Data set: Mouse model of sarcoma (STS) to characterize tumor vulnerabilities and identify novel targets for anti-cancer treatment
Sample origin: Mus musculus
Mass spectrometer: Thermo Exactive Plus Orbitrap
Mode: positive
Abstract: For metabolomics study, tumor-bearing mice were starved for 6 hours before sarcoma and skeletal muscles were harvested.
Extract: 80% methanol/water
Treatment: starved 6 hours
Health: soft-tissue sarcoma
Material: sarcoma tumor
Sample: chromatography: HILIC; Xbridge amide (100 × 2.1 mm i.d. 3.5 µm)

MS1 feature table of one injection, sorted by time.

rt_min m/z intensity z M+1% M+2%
1.42 375.215 1.9e5 - - -
1.42 345.205 5.7e4 - - -
1.42 273.168 5.4e4 - - -
1.42 215.126 4.9e4 - - -
1.42 183.186 3.3e4 - - -
1.45 279.138 2.3e4 - - -
1.47 491.293 1.5e5 1 31 -
1.47 536.351 3.8e4 1 30 -
1.47 323.059 3.3e4 - - -
1.49 359.241 1.1e5 - - -
1.49 473.252 8.3e4 1 21 -
1.49 243.102 7.4e4 1 16 -
1.49 317.152 7.3e4 1 16 -
1.49 786.602 3.0e4 - - -
1.49 516.210 2.8e4 - - -
1.49 492.325 2.6e4 - - -
1.49 349.181 2.4e4 - - -
1.52 344.226 1.9e5 1 20 -
1.52 788.617 1.4e5 1 49 15
1.52 330.210 1.4e5 1 18 -
1.52 358.242 1.2e5 - - -
1.52 813.686 7.0e4 1 50 20
1.52 760.585 6.7e4 1 45 21
1.52 520.356 5.9e4 1 31 -
1.52 758.570 4.9e4 1 47 -
1.52 301.178 4.5e4 1 13 -
1.52 316.195 3.6e4 - - -
1.52 503.330 3.0e4 - - -
1.52 302.152 2.7e4 - - -
1.52 257.136 2.5e4 - - -
1.52 655.317 2.3e4 - - -
1.52 371.163 2.2e4 - - -
1.54 585.272 1.4e5 1 35 -
1.54 215.979 8.9e4 - - -
1.54 299.140 4.0e4 - - -
1.54 355.227 3.8e4 - - -
1.54 663.455 2.9e4 1 46 -
1.56 385.274 5.0e5 1 26 -
1.56 884.545 2.1e5 1 56 -
1.56 392.284 9.6e4 - - -
1.56 390.268 9.2e4 1 23 -
1.56 364.252 7.9e4 - - -
1.56 388.252 6.9e4 - - -
1.56 867.518 3.9e4 1 58 -
1.56 584.264 3.5e4 - - -
1.56 359.258 2.7e4 - - -
1.56 864.576 2.3e4 1 51 -
1.59 836.545 9.9e4 1 54 -
1.59 74.071 7.0e4 - - -
1.59 860.544 5.3e4 1 56 -
1.59 346.169 4.4e4 - - -
1.59 812.545 2.8e4 1 48 -
1.59 819.518 2.3e4 - - -
1.61 156.042 4.0e4 - - -
1.64 104.992 6.9e4 - - -
1.64 330.246 4.4e4 - - -
1.64 344.262 4.2e4 - - -
1.64 186.996 2.4e4 - - -
1.64 246.044 2.4e4 - - -
1.66 466.176 7.3e4 - - -
1.66 451.166 5.9e4 - - -
1.66 838.559 5.8e4 1 48 27
1.66 336.091 5.5e4 - - -
1.66 788.545 5.1e4 1 45 -
1.66 121.966 4.7e4 - - -
1.66 449.150 3.8e4 - - -
1.66 123.965 2.2e4 - - -
1.68 346.275 3.1e5 1 23 -
1.68 327.233 2.2e5 1 26 -
1.68 104.107 1.4e5 - - -
1.68 329.248 1.0e5 - - -
1.68 140.068 7.6e4 - - -
1.68 239.165 5.4e4 - - -
1.68 136.940 3.3e4 - - -
1.68 157.084 3.1e4 - - -
1.68 391.304 2.2e4 - - -
1.70 303.232 3.2e5 1 21 -
1.70 321.241 1.8e5 - - -
1.70 319.225 1.7e5 - - -
1.70 144.982 1.7e5 - - -
1.70 317.210 1.0e5 - - -
1.70 316.285 9.9e4 - - -
1.70 301.217 7.4e4 - - -
1.70 343.226 6.5e4 - - -
1.70 790.560 5.9e4 1 67 -
1.70 260.168 4.7e4 - - -
1.70 253.253 4.6e4 - - -
1.70 331.264 2.8e4 - - -
1.72 246.153 3.4e5 1 14 -
1.72 281.248 2.6e5 1 20 -
1.72 281.173 2.4e5 - - -
1.72 557.288 1.9e5 1 29 -
1.72 297.243 1.6e5 1 21 -
1.72 271.227 1.4e5 - - -
1.72 101.060 9.8e4 - - -
1.72 253.217 9.6e4 - - -
1.72 283.264 9.2e4 - - -
1.72 293.211 8.4e4 - - -
1.72 315.196 8.3e4 - - -
1.72 146.981 7.8e4 - - -
1.72 387.290 7.6e4 - - -
1.72 574.315 6.5e4 - - -
1.72 272.222 5.3e4 - - -
1.72 103.956 5.2e4 - - -
1.72 305.248 4.9e4 - - -
1.72 244.137 4.8e4 - - -
1.72 476.323 4.7e4 - - -
1.72 422.180 4.6e4 - - -
1.72 161.133 2.8e4 - - -
1.74 316.137 3.8e5 1 19 -
1.74 259.191 2.9e5 - - -
1.74 430.201 2.5e5 1 25 -
1.74 313.144 2.1e5 - - -
1.74 511.304 1.9e5 - - -
1.74 512.243 1.8e5 - - -
1.74 129.055 1.3e5 - - -
1.74 330.949 1.3e5 - - -
1.74 506.255 1.1e5 1 42 -
1.74 394.147 1.1e5 1 39 -
1.74 286.980 1.1e5 - - -
1.74 375.244 1.1e5 - - -
1.74 263.201 1.0e5 - - -
1.74 111.044 9.8e4 - - -
1.74 250.119 8.5e4 - - -
1.74 223.950 8.4e4 - - -
1.74 446.217 8.2e4 - - -
1.74 330.116 8.0e4 - - -
1.74 534.286 7.4e4 - - -
1.74 294.207 7.3e4 - - -
1.74 332.947 7.0e4 - - -
1.74 330.264 6.9e4 - - -
1.74 221.118 6.8e4 - - -
1.74 83.049 6.7e4 - - -
1.74 333.955 6.1e4 - - -
1.74 796.570 5.9e4 - - -
1.74 253.979 5.5e4 - - -
1.74 321.146 5.1e4 - - -
1.74 536.244 4.6e4 - - -
1.74 255.232 4.6e4 - - -
1.74 98.571 3.6e4 - - -
1.76 307.217 4.4e5 1 29 -
1.76 246.098 4.2e5 1 14 -
1.76 405.290 3.2e5 1 32 -
1.76 452.322 3.1e5 1 26 -
1.76 773.494 2.3e5 1 44 -
1.76 237.112 2.2e5 - - -
1.76 384.254 2.2e5 1 32 -
1.76 789.469 2.0e5 1 41 -
1.76 149.060 1.9e5 - - -
1.76 489.228 1.7e5 1 38 -
1.76 509.288 1.7e5 - - -
1.76 98.320 1.3e5 - - -
1.76 324.160 1.2e5 - - -
1.76 312.233 1.1e5 - - -
1.76 251.981 1.1e5 - - -
1.76 430.244 1.0e5 - - -
1.76 575.504 9.3e4 - - -
1.76 205.086 9.0e4 - - -
1.76 291.194 8.3e4 - - -
1.76 308.129 8.0e4 - - -
1.76 392.254 7.4e4 - - -
1.76 94.064 7.1e4 - - -
1.76 457.278 6.9e4 - - -
1.76 267.186 6.0e4 - - -
1.76 335.212 6.0e4 - - -
1.76 293.115 5.5e4 - - -
1.76 628.184 4.4e4 - - -
1.78 119.049 5.0e5 - - -
1.78 167.994 4.7e5 - - -
1.78 218.067 3.6e5 1 13 -
1.78 270.186 3.1e5 1 26 -
1.78 722.502 2.5e5 1 66 -
1.78 295.181 1.9e5 - - -
1.78 134.097 1.9e5 - - -
1.78 147.066 1.7e5 - - -
1.78 249.113 1.4e5 - - -
1.78 213.091 1.2e5 - - -
1.78 331.957 1.1e5 - - -
1.78 358.981 1.1e5 - - -
1.78 331.249 9.0e4 - - -
1.78 435.168 8.8e4 - - -
1.78 103.054 8.5e4 - - -
1.78 188.126 8.2e4 - - -
1.78 135.117 7.8e4 - - -
1.78 482.231 7.4e4 - - -
1.78 250.180 6.7e4 - - -
1.78 179.143 6.6e4 - - -
1.78 265.107 6.6e4 - - -
1.78 201.112 5.9e4 - - -
1.78 310.181 5.8e4 - - -
1.78 376.220 5.5e4 - - -
1.78 218.154 5.4e4 - - -
1.78 127.039 5.1e4 - - -
1.78 119.994 5.0e4 - - -
1.78 311.258 4.9e4 - - -
1.78 315.012 4.6e4 - - -
1.80 220.046 5.0e5 - - -
1.80 409.162 4.8e5 1 24 -
1.80 203.122 4.7e5 - - -
1.80 369.170 4.1e5 1 26 -
